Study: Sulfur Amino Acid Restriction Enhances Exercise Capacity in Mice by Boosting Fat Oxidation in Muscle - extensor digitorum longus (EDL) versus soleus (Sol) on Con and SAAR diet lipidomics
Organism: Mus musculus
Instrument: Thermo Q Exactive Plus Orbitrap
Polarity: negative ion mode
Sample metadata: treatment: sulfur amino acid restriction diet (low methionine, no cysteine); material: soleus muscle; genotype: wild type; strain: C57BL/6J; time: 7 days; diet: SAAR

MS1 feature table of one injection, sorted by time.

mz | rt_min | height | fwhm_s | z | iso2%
629.409 | 7.14 | 1.3e5 | 8 | - | -
305.140 | 7.14 | 1.3e5 | 24 | - | -
556.076 | 7.14 | 1.2e5 | 6 | - | -
226.190 | 7.14 | 1.2e5 | 14 | - | -
387.276 | 7.14 | 1.1e5 | 42 | - | -
373.260 | 7.14 | 1.1e5 | 21 | - | -
269.249 | 7.14 | 9.5e4 | 69 | - | -
525.306 | 7.14 | 8.3e4 | 13 | - | -
205.123 | 7.14 | 8.2e4 | 10 | - | -
308.195 | 7.14 | 7.8e4 | 25 | - | -
417.226 | 7.17 | 5.7e5 | 13 | 1 | -
220.147 | 7.17 | 5.6e5 | 18 | - | -
337.202 | 7.17 | 5.2e5 | 17 | 1 | -
319.192 | 7.17 | 5.0e5 | 35 | - | -
329.234 | 7.17 | 4.7e5 | 41 | 1 | -
501.271 | 7.17 | 3.6e5 | 10 | - | -
455.302 | 7.17 | 2.9e5 | 46 | - | -
457.200 | 7.17 | 2.8e5 | 8 | - | -
499.328 | 7.17 | 2.4e5 | 39 | - | -
411.276 | 7.17 | 2.2e5 | 50 | - | -
289.181 | 7.17 | 1.8e5 | 46 | - | -
254.119 | 7.17 | 1.6e5 | 7 | - | -
591.427 | 7.17 | 1.4e5 | 6 | - | -
275.165 | 7.17 | 1.3e5 | 28 | - | -
423.276 | 7.17 | 1.3e5 | 49 | - | -
343.260 | 7.17 | 1.3e5 | 7 | - | -
541.339 | 7.17 | 1.2e5 | 45 | - | -
543.354 | 7.17 | 1.0e5 | 45 | - | -
250.054 | 7.17 | 9.6e4 | 10 | - | -
529.338 | 7.17 | 9.5e4 | 43 | - | -
722.368 | 7.17 | 8.8e4 | 8 | - | -
404.150 | 7.17 | 8.7e4 | 13 | - | -
235.134 | 7.19 | 3.9e5 | 35 | - | -
289.145 | 7.19 | 3.1e5 | 28 | - | -
281.139 | 7.19 | 3.0e5 | 14 | - | -
347.151 | 7.19 | 2.7e5 | 21 | - | -
299.087 | 7.19 | 1.9e5 | 7 | - | -
484.219 | 7.19 | 1.2e5 | 7 | - | -
239.075 | 7.19 | 1.0e5 | 7 | - | -
249.186 | 7.21 | 5.5e5 | 11 | - | -
350.126 | 7.21 | 1.6e5 | 18 | - | -
389.174 | 7.21 | 1.6e5 | 7 | - | -
379.202 | 7.21 | 1.6e5 | 8 | - | -
201.150 | 7.21 | 1.3e5 | 41 | - | -
401.198 | 7.21 | 1.3e5 | 7 | - | -
445.200 | 7.21 | 1.2e5 | 7 | - | -
300.255 | 7.21 | 1.2e5 | 22 | - | -
340.258 | 7.21 | 1.1e5 | 6 | - | -
278.184 | 7.21 | 1.0e5 | 25 | - | -
495.296 | 7.21 | 9.3e4 | 53 | - | -
251.202 | 7.24 | 3.4e5 | 15 | - | -
237.150 | 7.24 | 3.1e5 | 61 | - | -
324.226 | 7.24 | 1.9e5 | 20 | - | -
457.318 | 7.24 | 1.7e5 | 59 | - | -
367.177 | 7.24 | 1.6e5 | 14 | - | -
379.157 | 7.24 | 1.4e5 | 21 | - | -
403.177 | 7.24 | 1.2e5 | 8 | - | -
361.203 | 7.24 | 1.1e5 | 35 | - | -
320.195 | 7.24 | 1.1e5 | 14 | - | -
323.107 | 7.24 | 1.1e5 | 17 | - | -
401.291 | 7.24 | 9.6e4 | 35 | - | -
343.132 | 7.24 | 8.8e4 | 15 | - | -
460.234 | 7.24 | 8.5e4 | 7 | - | -
496.046 | 7.26 | 2.2e5 | 18 | - | -
369.183 | 7.26 | 1.8e5 | 24 | - | -
471.333 | 7.26 | 1.6e5 | 57 | - | -
395.280 | 7.26 | 1.6e5 | 55 | - | -
481.317 | 7.26 | 1.6e5 | 59 | - | -
257.095 | 7.26 | 1.5e5 | 7 | - | -
467.244 | 7.26 | 1.5e5 | 8 | - | -
363.218 | 7.26 | 1.3e5 | 63 | - | -
415.211 | 7.26 | 1.2e5 | 20 | - | -
413.195 | 7.26 | 7.8e4 | 18 | - | -
509.312 | 7.26 | 7.1e4 | 11 | - | -
291.197 | 7.28 | 3.2e5 | 45 | - | -
494.049 | 7.28 | 2.7e5 | 14 | - | -
467.302 | 7.28 | 1.3e5 | 57 | - | -
705.410 | 7.28 | 1.2e5 | 8 | - | -
431.338 | 7.28 | 1.1e5 | 7 | - | -
265.849 | 7.28 | 1.0e5 | 62 | - | -
363.114 | 7.31 | 5.7e5 | 8 | 1 | 63
369.265 | 7.31 | 5.4e5 | 21 | 1 | -
343.249 | 7.31 | 4.4e5 | 21 | 1 | -
427.307 | 7.31 | 3.0e5 | 39 | 1 | -
393.229 | 7.31 | 2.2e5 | 43 | - | -
329.270 | 7.31 | 2.1e5 | 13 | - | -
235.098 | 7.31 | 1.6e5 | 13 | - | -
513.344 | 7.31 | 1.3e5 | 45 | - | -
555.354 | 7.31 | 1.1e5 | 36 | - | -
617.357 | 7.33 | 2.9e5 | 13 | 1 | -
343.192 | 7.33 | 2.8e5 | 10 | - | -
425.291 | 7.33 | 2.5e5 | 62 | - | -
661.383 | 7.33 | 1.8e5 | 10 | - | -
323.169 | 7.33 | 1.3e5 | 24 | - | -
437.254 | 7.33 | 1.2e5 | 34 | - | -
485.349 | 7.33 | 1.1e5 | 51 | - | -
451.307 | 7.33 | 9.4e4 | 53 | - | -
278.148 | 7.33 | 8.2e4 | 7 | - | -
359.223 | 7.33 | 7.8e4 | 28 | - | -
647.364 | 7.33 | 7.2e4 | 14 | - | -
